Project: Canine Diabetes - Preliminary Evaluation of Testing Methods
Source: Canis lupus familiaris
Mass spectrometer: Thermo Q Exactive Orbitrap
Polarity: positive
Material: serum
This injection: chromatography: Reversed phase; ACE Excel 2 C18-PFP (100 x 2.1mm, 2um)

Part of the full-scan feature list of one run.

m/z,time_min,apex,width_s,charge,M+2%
128.0316,0.70,9.4e5,1,-,-
212.8387,0.70,9.0e5,2,-,-
214.8356,0.70,8.8e5,2,-,-
177.0246,0.70,8.5e5,2,-,-
274.7906,0.70,8.2e5,1,-,-
116.0704,0.70,8.0e5,2,-,-
328.9978,0.70,7.7e5,1,-,-
376.7314,0.70,7.1e5,1,-,-
434.6893,0.70,7.1e5,1,-,-
490.6507,0.70,7.0e5,1,-,-
390.7070,0.70,6.3e5,1,-,-
388.7102,0.70,6.2e5,1,-,-
428.6980,0.70,5.8e5,1,-,-
488.6541,0.70,5.8e5,1,-,-
133.0969,0.70,5.4e5,1,-,-
330.7521,0.70,5.1e5,1,-,-
446.6697,0.70,4.6e5,1,-,-
257.9982,0.70,4.4e5,1,-,-
448.6662,0.70,4.0e5,1,-,-
143.0315,0.70,3.9e5,1,-,-
130.0974,0.70,3.9e5,1,-,-
328.7559,0.70,3.4e5,1,-,-
158.0920,0.70,2.9e5,1,-,-
165.0137,0.70,2.7e5,1,-,-
168.0745,0.70,2.5e5,1,-,-
276.7884,0.70,2.2e5,1,-,-
496.8391,0.71,1.3e6,1,-,-
176.1154,0.71,1.2e6,1,-,-
76.0393,0.71,1.2e6,1,-,-
492.8448,0.71,1.1e6,1,-,-
227.9431,0.71,7.0e5,1,-,-
157.0735,0.71,6.8e5,1,-,-
70.0649,0.71,4.9e5,1,-,-
343.8606,0.71,4.0e5,1,-,-
171.0165,0.71,3.7e5,1,-,-
229.9407,0.71,2.5e5,1,-,-
184.1082,0.71,2.3e5,1,-,-
422.8744,0.71,2.2e5,1,-,-
380.9211,0.71,1.0e6,1,-,-
208.0481,0.71,7.2e5,1,-,-
